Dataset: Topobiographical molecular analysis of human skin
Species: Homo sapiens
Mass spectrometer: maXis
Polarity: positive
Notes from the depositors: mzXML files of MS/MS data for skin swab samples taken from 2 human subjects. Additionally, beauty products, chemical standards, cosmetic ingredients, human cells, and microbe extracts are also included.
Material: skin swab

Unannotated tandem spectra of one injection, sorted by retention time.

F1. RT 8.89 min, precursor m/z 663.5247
large, 25-100%: 251.0466 / 327.0782 / 383.1361 / 439.2011 / 607.3917 / 661.4656. small, 0-25%: 147.1177 / 173.1548 / 175.1346 / 272.7025 / 291.2152 / 330.2415 / 347.2769 / 365.1359.

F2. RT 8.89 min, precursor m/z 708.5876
large, 25-100%: 365.1353 / 366.1396 / 383.1404. small, 0-25%: 251.0470 / 307.1103 / 327.0747 / 367.1423 / 384.1438 / 439.2030 / 440.2099 / 495.2668 / 663.4529 / 664.4593 / 665.4645.

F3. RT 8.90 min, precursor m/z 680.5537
large, 25-100%: 337.1039 / 365.1354 / 383.1407 / 663.4521 / 664.4572. small, 0-25%: 327.0773 / 338.1063 / 366.1387 / 384.1399 / 439.2036 / 440.2077 / 495.2661 / 607.3854 / 665.4609.

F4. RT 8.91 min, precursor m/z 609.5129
large, 25-100%: 598.4547 / 606.4651 / 606.9671 / 607.4686. small, 0-25%: 115.1103 / 117.0931 / 173.1533 / 577.4803 / 597.9556 / 598.9561 / 599.4587 / 600.4297 / 600.9293 / 607.9733.

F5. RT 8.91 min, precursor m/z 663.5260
large, 25-100%: 251.0464 / 327.0778 / 328.0844 / 383.1385 / 384.1465 / 439.2055 / 440.2080 / 495.2645 / 607.3864 / 608.3954 / 661.4568. small, 0-25%: 147.1135 / 233.1696 / 496.2663.

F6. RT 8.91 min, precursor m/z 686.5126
large, 25-100%: 143.1049 / 146.1174 / 233.1744 / 280.1696 / 308.1122 / 330.7519 / 363.2484 / 370.2351 / 650.4988 / 652.4576 / 666.4663 / 684.4747 / 684.5129 / 684.8391.

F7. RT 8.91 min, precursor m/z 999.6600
large, 25-100%: 337.1043. small, 0-25%: 338.1060 / 339.1157 / 685.4277 / 686.4354 / 687.4469 / 703.4552.

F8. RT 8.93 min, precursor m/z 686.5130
large, 25-100%: 121.0999 / 173.1514 / 203.0980 / 235.1655 / 245.1414 / 281.2455 / 302.7024 / 322.9155 / 349.1552 / 363.2408 / 665.4656 / 666.4572 / 683.4879 / 684.4710.

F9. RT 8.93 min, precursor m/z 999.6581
large, 25-100%: 337.1040. small, 0-25%: 338.1061 / 685.4362 / 686.4354.

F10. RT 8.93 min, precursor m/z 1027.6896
large, 25-100%: 365.1358 / 366.1384. small, 0-25%: 685.4330 / 686.4407 / 687.4424.

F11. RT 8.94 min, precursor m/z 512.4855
large, 25-100%: 193.1213 / 211.1330. small, 0-25%: 99.0431 / 105.0711 / 113.0592 / 119.0851 / 133.0992 / 151.1121 / 175.1113 / 176.1168 / 177.0884 / 195.1342 / 212.1355 / 213.1404.

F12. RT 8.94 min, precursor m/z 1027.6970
large, 25-100%: 365.1357 / 366.1376. small, 0-25%: 367.1398 / 496.2631 / 664.4589 / 665.4717 / 685.4352 / 686.4387 / 687.4370.

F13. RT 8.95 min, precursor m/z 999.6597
large, 25-100%: 337.1039. small, 0-25%: 338.1057 / 339.1102 / 685.4340 / 686.4413 / 687.4393.

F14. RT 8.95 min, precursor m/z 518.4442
large, 25-100%: 163.0740 / 171.1359 / 233.1149 / 234.1155 / 252.1322 / 260.1441. small, 0-25%: 127.0546 / 129.9846 / 177.0915 / 178.0977 / 184.8792 / 261.1456 / 314.0240 / 499.2255.

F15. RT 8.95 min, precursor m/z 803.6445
large, 25-100%: 112.0872 / 141.1127. small, 0-25%: 113.0891 / 191.1767 / 353.2498 / 365.1337 / 383.1427 / 439.2039 / 495.2676 / 496.2627 / 733.5143 / 734.5024 / 742.4222 / 748.5775.

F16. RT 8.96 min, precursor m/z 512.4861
large, 25-100%: 211.1340. small, 0-25%: 119.0832 / 133.0607 / 151.1127 / 175.1089 / 176.1147 / 177.0897 / 193.1215 / 194.1238 / 212.1349 / 214.1417 / 241.1826 / 429.2965 / 491.3504.

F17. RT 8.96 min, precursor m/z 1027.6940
large, 25-100%: 365.1352 / 366.1406. small, 0-25%: 367.1429 / 495.2650 / 663.4510 / 664.4639 / 685.4418 / 686.4315 / 687.4453.

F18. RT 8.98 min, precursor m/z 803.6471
large, 25-100%: 112.0861 / 141.1127. small, 0-25%: 113.0885 / 142.1156 / 154.1315 / 159.1189 / 250.1982 / 283.2628 / 337.1192 / 495.2668 / 637.5031 / 641.5560 / 733.4943 / 801.6104.

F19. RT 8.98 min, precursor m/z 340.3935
large, 25-100%: 105.0337 / 163.0746 / 338.1069. small, 0-25%: 123.0751 / 137.1325 / 185.8894 / 338.1801 / 338.3373.

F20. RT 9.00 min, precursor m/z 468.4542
large, 25-100%: 177.1274 / 195.1381. small, 0-25%: 95.0877 / 96.0517 / 121.0672 / 125.1281 / 149.1354 / 169.1208 / 178.1313 / 196.1464 / 243.9508 / 405.3738 / 413.2899 / 421.3515.

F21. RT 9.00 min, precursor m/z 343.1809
large, 25-100%: 105.0339 / 163.0762. small, 0-25%: 135.0379 / 164.0796 / 165.0785 / 177.1176 / 210.1195 / 211.1323 / 253.1437 / 275.2002 / 276.9874 / 341.1880 / 341.2588 / 341.3533.

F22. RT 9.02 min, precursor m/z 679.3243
large, 25-100%: 327.0774 / 337.1045 / 365.1353 / 366.1374 / 383.1404 / 439.2004 / 663.4518 / 664.4551. small, 0-25%: 338.1041 / 384.1429 / 440.2074 / 495.2644 / 607.3938 / 665.4586.

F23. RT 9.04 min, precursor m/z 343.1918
large, 25-100%: 105.0327 / 163.0740 / 164.0767. small, 0-25%: 79.0941 / 106.0386 / 107.9685 / 126.9696 / 141.1165 / 157.0203 / 179.1076 / 307.1813 / 311.1982 / 341.2027 / 341.4088.

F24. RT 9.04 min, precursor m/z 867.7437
large, 25-100%: 115.1126 / 215.1495 / 231.1932 / 233.1748 / 255.0516 / 284.2109 / 289.2372 / 366.1342 / 464.3803 / 684.1371 / 710.6666 / 804.6122 / 864.7199 / 865.6420.

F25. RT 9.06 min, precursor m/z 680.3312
large, 25-100%: 337.1045 / 365.1358. small, 0-25%: 327.0783 / 338.1079 / 366.1392 / 367.1399 / 383.1391 / 439.2036 / 495.2684 / 663.4514 / 664.4580 / 665.4570 / 677.5002.

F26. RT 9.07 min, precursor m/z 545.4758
large, 25-100%: 95.0452 / 107.0492 / 127.9776 / 128.0834 / 148.1240 / 182.1245 / 221.1519 / 261.1445 / 361.1717 / 399.2649 / 479.3930 / 525.8623 / 526.7928 / 543.3886.

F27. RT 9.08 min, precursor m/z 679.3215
large, 25-100%: 337.1046 / 365.1361 / 366.1386. small, 0-25%: 117.0911 / 173.1517 / 283.2580 / 327.0750 / 338.1079 / 367.1442 / 383.1407 / 439.2042 / 663.4506 / 664.4573 / 677.5107.

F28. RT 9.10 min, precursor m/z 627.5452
large, 25-100%: 115.1121 / 117.0893 / 173.1526 / 176.1375 / 214.1507 / 233.1729 / 269.7148 / 283.2589 / 298.7358 / 423.3601 / 427.3011 / 485.3563 / 505.3403 / 625.4604.

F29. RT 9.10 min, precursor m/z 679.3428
large, 25-100%: 337.1048 / 365.1361 / 366.1388. small, 0-25%: 283.2640 / 338.1086 / 367.1397 / 551.3331 / 607.3896 / 663.4492 / 664.4479 / 677.6116.

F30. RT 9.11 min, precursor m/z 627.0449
large, 25-100%: 115.1089 / 173.1533 / 174.1571 / 231.1951 / 243.1751 / 269.7195 / 283.2635 / 298.7386 / 301.2139 / 356.7793 / 385.8014 / 411.3605 / 625.4804. small, 0-25%: 309.2303.

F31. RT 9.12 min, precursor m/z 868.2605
large, 25-100%: 115.1123 / 117.0888 / 173.1530 / 175.1338 / 231.1908 / 232.1994 / 255.2309 / 291.2155 / 349.2634 / 466.3535 / 701.3799 / 834.6081 / 864.6332 / 866.6072.

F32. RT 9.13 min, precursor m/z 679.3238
large, 25-100%: 337.1035 / 365.1357. small, 0-25%: 283.2630 / 284.2667 / 338.1075 / 366.1394 / 367.1400 / 383.1388 / 663.4637 / 676.6118.

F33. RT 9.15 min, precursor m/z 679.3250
large, 25-100%: 337.1048 / 365.1357. small, 0-25%: 283.2629 / 284.2632 / 338.1087 / 339.1118 / 366.1395 / 367.1408 / 663.4586 / 676.6100.

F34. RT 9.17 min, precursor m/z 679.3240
large, 25-100%: 337.1051 / 365.1361. small, 0-25%: 173.0952 / 283.2634 / 284.2588 / 327.0802 / 338.1071 / 339.1103 / 366.1398 / 439.2047 / 676.6008.

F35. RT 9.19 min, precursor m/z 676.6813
large, 25-100%: 337.1039 / 365.1349. small, 0-25%: 283.2618 / 284.2669 / 338.1069 / 366.1385.

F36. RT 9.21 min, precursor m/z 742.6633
large, 25-100%: 251.2588 / 262.2523 / 562.5189 / 563.5183 / 724.5743 / 725.5709. small, 0-25%: 173.1495 / 250.2527 / 263.2554 / 280.2596 / 309.2760 / 544.5116 / 545.5135 / 739.5908.

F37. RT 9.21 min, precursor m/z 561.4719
large, 25-100%: 129.0480 / 149.0933 / 158.9646 / 209.1235 / 222.9470 / 247.1316 / 249.0638 / 251.1233 / 321.2422 / 337.1082 / 349.7315 / 523.4392 / 524.8135 / 559.4055.

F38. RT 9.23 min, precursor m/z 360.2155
large, 25-100%: 105.0332 / 163.0753. small, 0-25%: 106.0362 / 164.0785.

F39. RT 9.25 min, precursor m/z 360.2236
large, 25-100%: 105.0332 / 163.0750. small, 0-25%: 164.0778.

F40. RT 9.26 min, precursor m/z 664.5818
large, 25-100%: 115.1114 / 117.0929 / 173.1544 / 269.7216 / 301.2137 / 353.0801 / 365.1333 / 655.9948 / 656.4979 / 656.8126 / 659.9827 / 661.4646 / 662.4879 / 662.8476.

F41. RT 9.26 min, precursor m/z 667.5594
large, 25-100%: 664.5079 / 665.0095 / 665.5135. small, 0-25%: 115.1080 / 117.0873 / 173.1544 / 174.1534 / 175.1348 / 233.1725 / 353.0859 / 655.9836 / 658.9689 / 659.4676 / 664.8500.

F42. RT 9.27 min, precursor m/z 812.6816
large, 25-100%: 283.2603 / 809.6152 / 809.6937 / 810.1129 / 810.6127. small, 0-25%: 173.1549 / 175.1294 / 231.1982 / 337.1043 / 365.1354 / 366.1362 / 429.2820 / 801.1198 / 811.1167.

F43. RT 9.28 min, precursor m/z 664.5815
large, 25-100%: 115.1105 / 173.1520 / 233.1778 / 289.2375 / 369.2594 / 561.3805 / 656.0010 / 656.4996 / 661.8476 / 662.5091. small, 0-25%: 371.2432 / 414.8235 / 657.0015 / 658.4850.

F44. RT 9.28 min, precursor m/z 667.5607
large, 25-100%: 173.1534 / 664.5117 / 665.0114 / 665.5121 / 666.0136. small, 0-25%: 115.1112 / 117.0923 / 233.1748 / 269.7206 / 655.9972 / 656.4998 / 658.4740 / 663.8142 / 667.5661.

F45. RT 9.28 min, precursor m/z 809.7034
large, 25-100%: 283.2624 / 365.1332. small, 0-25%: 117.0901 / 173.1507 / 174.1561 / 206.1385 / 233.1746 / 282.9556 / 284.2671 / 337.1029 / 371.2360 / 499.3394 / 727.5217 / 807.5609.

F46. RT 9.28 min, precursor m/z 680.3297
large, 25-100%: 337.1039 / 365.1355. small, 0-25%: 283.2650 / 338.1074 / 339.1082 / 366.1385 / 367.1373.

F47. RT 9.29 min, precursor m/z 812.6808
large, 25-100%: 115.1116 / 283.2611 / 284.2671 / 809.6172 / 809.6938 / 810.1157 / 810.6129 / 811.1149. small, 0-25%: 173.1511 / 231.1923 / 337.1040 / 365.1295 / 499.3416 / 810.6909.

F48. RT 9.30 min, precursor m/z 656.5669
large, 25-100%: 117.0906 / 173.1541 / 231.1944 / 233.1760 / 241.1924 / 309.2743 / 310.2810 / 337.1054 / 339.1102 / 401.2330. small, 0-25%: 115.1145 / 269.2498 / 336.7626 / 340.1135.

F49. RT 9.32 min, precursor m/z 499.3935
large, 25-100%: 116.0773 / 125.0595 / 143.0733 / 170.9906 / 175.0147 / 177.0875 / 179.0971 / 197.9742 / 239.1184 / 261.1094 / 314.3242 / 324.3337 / 384.3266 / 483.3963.

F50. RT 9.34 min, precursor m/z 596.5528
large, 25-100%: 183.1006 / 195.1027 / 277.1794 / 295.1896 / 296.1976. small, 0-25%: 111.0792 / 133.1012 / 169.0873 / 185.1310 / 279.1910 / 411.3661 / 412.3640 / 593.5100 / 594.4411.

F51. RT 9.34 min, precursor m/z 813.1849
large, 25-100%: 173.1525 / 337.1020 / 499.3408 / 809.6175 / 810.1169 / 810.6161 / 811.1111. small, 0-25%: 117.0906 / 175.1299 / 233.1736 / 283.2658 / 338.1076 / 500.3399 / 809.6948.

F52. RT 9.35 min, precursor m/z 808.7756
large, 25-100%: 115.1130 / 173.1540 / 214.1539 / 231.1959 / 233.1731 / 269.7191 / 272.1969 / 283.2607 / 284.2646 / 301.2092 / 337.1042 / 359.2546 / 423.3257. small, 0-25%: 241.1992.

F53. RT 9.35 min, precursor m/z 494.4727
large, 25-100%: 193.1216 / 297.2765. small, 0-25%: 93.0687 / 99.0442 / 119.0857 / 133.1019 / 147.1176 / 163.0740 / 164.0815 / 175.1132 / 194.1254 / 298.2794 / 449.3814 / 477.3707.

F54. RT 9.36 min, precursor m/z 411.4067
large, 25-100%: 95.0839 / 105.0652 / 123.9433 / 157.1251 / 177.0833 / 195.1200 / 196.1238 / 211.1295 / 217.1929 / 325.2782 / 360.2577 / 363.3095 / 391.2211 / 409.3483.

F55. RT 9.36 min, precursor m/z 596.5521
large, 25-100%: 295.1906 / 411.3622. small, 0-25%: 107.0862 / 125.0965 / 129.0662 / 142.0771 / 153.0922 / 157.1006 / 167.1051 / 195.1002 / 277.1808 / 296.1934 / 299.2552 / 412.3654.

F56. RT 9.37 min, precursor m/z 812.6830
large, 25-100%: 499.3755 / 809.6145 / 810.1151 / 810.6195. small, 0-25%: 115.1099 / 173.1544 / 231.1951 / 283.2632 / 284.2683 / 337.1052 / 808.6847 / 809.6907 / 810.6792 / 811.1127.

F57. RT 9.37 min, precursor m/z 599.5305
large, 25-100%: 411.3621 / 412.3648. small, 0-25%: 107.0869 / 115.0728 / 279.1945 / 295.1873 / 296.1891 / 317.1667 / 365.1336 / 413.3654.

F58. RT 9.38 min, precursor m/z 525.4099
large, 25-100%: 110.1049 / 113.1359 / 141.1615 / 193.1229 / 194.1271 / 295.3013 / 324.3038 / 480.3992 / 506.4499 / 507.4590 / 509.4828 / 522.5958 / 523.3759 / 523.6049.

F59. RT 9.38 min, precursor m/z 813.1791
large, 25-100%: 809.6125 / 810.1145 / 810.6123 / 811.1249. small, 0-25%: 115.1109 / 117.0904 / 173.1522 / 175.1331 / 231.1958 / 233.1753 / 283.2628 / 284.2680 / 809.6893 / 811.6126.

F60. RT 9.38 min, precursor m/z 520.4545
large, 25-100%: 163.0743 / 193.1214 / 323.2913 / 479.3887 / 518.4785. small, 0-25%: 106.0355 / 164.0771 / 185.1095 / 216.9206 / 285.2782 / 352.1044 / 495.7855 / 506.4574 / 518.3683.

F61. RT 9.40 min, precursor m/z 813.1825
large, 25-100%: 283.2611 / 809.6121 / 810.1147 / 810.6158. small, 0-25%: 115.1116 / 117.0928 / 173.1536 / 231.1958 / 233.1777 / 284.2674 / 285.2664 / 365.1328 / 809.6832 / 811.1158.

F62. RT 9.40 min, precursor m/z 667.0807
large, 25-100%: 664.5105 / 665.0125 / 665.5157. small, 0-25%: 115.1122 / 117.0915 / 173.1548 / 231.1946 / 233.1748 / 299.2409 / 365.1463 / 655.9924 / 656.4951 / 658.9738 / 663.8188.

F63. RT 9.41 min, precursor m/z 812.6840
large, 25-100%: 809.6135 / 810.1154 / 810.6169. small, 0-25%: 101.0968 / 173.1526 / 233.1708 / 283.2621 / 284.2678 / 337.1051 / 365.1355 / 808.6855 / 809.6878 / 810.7001 / 811.1166.

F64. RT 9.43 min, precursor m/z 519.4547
large, 25-100%: 94.0476 / 99.0820 / 107.9644 / 109.1121 / 112.0874 / 163.0738 / 177.0937 / 219.1346 / 221.1550 / 263.1571 / 323.2963 / 337.1097 / 338.1015 / 365.1337.

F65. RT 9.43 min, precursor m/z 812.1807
large, 25-100%: 283.2622 / 809.6155 / 810.1164 / 810.6176. small, 0-25%: 115.1100 / 117.0913 / 173.1545 / 175.1339 / 231.1942 / 233.1734 / 284.2675 / 801.0999 / 808.6851 / 809.6876.

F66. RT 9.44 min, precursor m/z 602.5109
large, 25-100%: 317.1730 / 365.1341 / 366.1355. small, 0-25%: 95.0878 / 99.0523 / 111.0772 / 249.1113 / 254.1352 / 261.1100 / 272.1943 / 297.2726 / 315.2699 / 337.0972 / 599.4572.

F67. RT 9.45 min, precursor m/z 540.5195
large, 25-100%: 193.1212 / 211.1322. small, 0-25%: 99.0427 / 129.0548 / 138.8866 / 151.1104 / 176.1175 / 194.1227 / 195.1391 / 205.1095 / 212.1381 / 213.1365 / 270.9918 / 538.4292.

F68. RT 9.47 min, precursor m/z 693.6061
large, 25-100%: 115.1121 / 173.1538 / 255.2322 / 283.2641 / 298.7390 / 381.1082 / 685.5222 / 687.4877 / 690.5525 / 691.4891 / 691.5240 / 691.5776 / 692.0302 / 693.6083.

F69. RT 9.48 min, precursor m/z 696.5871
large, 25-100%: 693.5315 / 694.0352 / 694.5351 / 695.0355. small, 0-25%: 115.1105 / 159.1401 / 174.1560 / 233.1757 / 269.7188 / 353.0762 / 371.2430 / 381.1150 / 685.0157 / 685.5140.

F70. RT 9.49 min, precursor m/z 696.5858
large, 25-100%: 693.5272 / 694.0313 / 694.5326. small, 0-25%: 115.1105 / 173.1536 / 175.1309 / 293.2085 / 337.1042 / 381.1063 / 685.0158 / 685.5179 / 686.0350 / 687.4892 / 695.0361.

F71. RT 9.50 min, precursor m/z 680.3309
large, 25-100%: 337.1048 / 365.1351. small, 0-25%: 338.1068 / 366.1396 / 367.1415.

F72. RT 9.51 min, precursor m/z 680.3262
large, 25-100%: 337.1041 / 365.1367. small, 0-25%: 338.1086 / 366.1385 / 367.1423.

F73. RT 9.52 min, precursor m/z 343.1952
large, 25-100%: 163.0750. small, 0-25%: 105.0336 / 106.0395 / 162.9982 / 164.0785 / 172.9225 / 189.9940 / 217.0874 / 341.2690.

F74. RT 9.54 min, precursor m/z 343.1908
large, 25-100%: 105.0336 / 163.0755. small, 0-25%: 106.0377 / 107.9686 / 135.1189 / 141.1165 / 147.9666 / 149.0618 / 164.0761 / 177.0356 / 267.1562 / 309.1743 / 309.2029 / 325.2261.

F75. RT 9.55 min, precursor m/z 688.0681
large, 25-100%: 115.1123 / 173.1535 / 231.1944 / 233.1772 / 255.2289 / 327.7619 / 685.0168 / 686.5076. small, 0-25%: 117.0922 / 309.2779 / 347.2814 / 365.1400 / 401.2335 / 686.0250.

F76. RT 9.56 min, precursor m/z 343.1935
large, 25-100%: 163.0757. small, 0-25%: 105.0335 / 106.0380 / 133.0860 / 159.0273 / 164.0789 / 173.9908 / 222.1256 / 261.1107 / 325.2101 / 327.2031 / 341.2698.

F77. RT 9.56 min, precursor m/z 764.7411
large, 25-100%: 283.2633 / 762.6455. small, 0-25%: 121.1066 / 221.1370 / 242.1377 / 260.1318 / 284.2683 / 291.2155 / 307.2577 / 365.1339 / 366.1387 / 641.4696 / 735.0092 / 761.2524.

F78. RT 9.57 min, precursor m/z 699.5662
large, 25-100%: 696.0074 / 696.5095 / 697.0125. small, 0-25%: 115.1119 / 117.0901 / 231.1938 / 243.1742 / 309.2802 / 310.2788 / 687.4863 / 687.9962 / 695.5379 / 697.5131 / 698.0120.

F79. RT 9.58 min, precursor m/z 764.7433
large, 25-100%: 283.2641. small, 0-25%: 133.0806 / 213.1162 / 284.2663 / 291.2173 / 307.2694 / 309.2726 / 310.2804 / 337.1026 / 445.2844 / 545.4038 / 747.6062 / 761.5322 / 762.6685.

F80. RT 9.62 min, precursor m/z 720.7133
large, 25-100%: 283.2617 / 307.2639. small, 0-25%: 97.0637 / 115.1153 / 233.1776 / 269.7179 / 272.1981 / 330.7332 / 359.9632 / 381.1096 / 405.3166 / 684.5962 / 717.5406 / 718.6143.

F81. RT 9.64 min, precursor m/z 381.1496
large, 25-100%: 186.1334 / 195.1228 / 214.9640 / 226.9527 / 233.1761 / 243.9395 / 247.0912 / 252.8878 / 293.8850 / 333.2076 / 338.1073 / 378.3477 / 379.1061 / 379.2416.

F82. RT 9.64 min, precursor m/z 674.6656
large, 25-100%: 337.1062 / 365.1356. small, 0-25%: 115.1090 / 243.1071 / 279.2324 / 281.2493 / 283.2628 / 307.2643 / 308.2681 / 309.2744 / 310.2819 / 385.2666 / 526.0172 / 672.4869.

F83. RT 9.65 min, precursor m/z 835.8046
large, 25-100%: 131.0843 / 157.1201 / 309.2768 / 310.2821 / 311.3012 / 340.2268 / 342.9166 / 347.2691 / 503.3799 / 514.3634 / 833.6857. small, 0-25%: 142.9530 / 457.6573 / 753.5757.

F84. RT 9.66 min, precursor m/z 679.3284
large, 25-100%: 337.1040 / 365.1360. small, 0-25%: 173.1579 / 283.2661 / 338.1069 / 366.1393 / 367.1441 / 676.6099.

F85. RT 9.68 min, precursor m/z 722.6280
large, 25-100%: 283.2618 / 284.2672 / 720.6312. small, 0-25%: 173.1535 / 177.1091 / 231.1938 / 245.2289 / 381.1122 / 587.7997 / 666.5195 / 714.5615 / 720.2072 / 720.5362 / 722.6347.

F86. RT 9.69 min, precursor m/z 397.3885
large, 25-100%: 97.0971 / 107.9661 / 111.1127 / 123.9411 / 133.0997 / 159.0800 / 171.1232 / 177.0912 / 241.1981 / 243.9385 / 297.2141 / 337.1029 / 361.2169 / 395.3645.

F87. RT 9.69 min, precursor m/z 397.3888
large, 25-100%: 107.0856 / 118.0780 / 128.0586 / 147.0854 / 205.0781 / 215.1818 / 241.1982 / 260.9310 / 261.1149 / 286.2663 / 338.1032 / 395.1963 / 395.3314 / 395.3611.

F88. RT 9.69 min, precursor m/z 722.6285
large, 25-100%: 283.2622 / 720.6356. small, 0-25%: 115.1124 / 117.0992 / 173.1536 / 231.1888 / 284.2674 / 365.1360 / 381.1117 / 714.5460 / 719.8757 / 720.2118 / 720.8830 / 722.6375.

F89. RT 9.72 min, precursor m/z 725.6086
large, 25-100%: 722.5523 / 723.0516 / 723.5525. small, 0-25%: 115.1122 / 117.0914 / 173.1518 / 231.1950 / 233.1732 / 714.0295 / 721.6611 / 721.8702 / 722.1990 / 722.3171 / 724.0491.

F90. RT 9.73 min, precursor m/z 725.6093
large, 25-100%: 722.5516 / 723.0553 / 723.5582. small, 0-25%: 115.1100 / 117.0897 / 173.1533 / 231.1949 / 337.1070 / 365.1360 / 381.1127 / 714.5359 / 722.1890 / 723.1807 / 724.0563.

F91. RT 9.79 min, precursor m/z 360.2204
large, 25-100%: 105.0332 / 163.0755. small, 0-25%: 106.0367 / 164.0779 / 165.0788 / 226.9497.
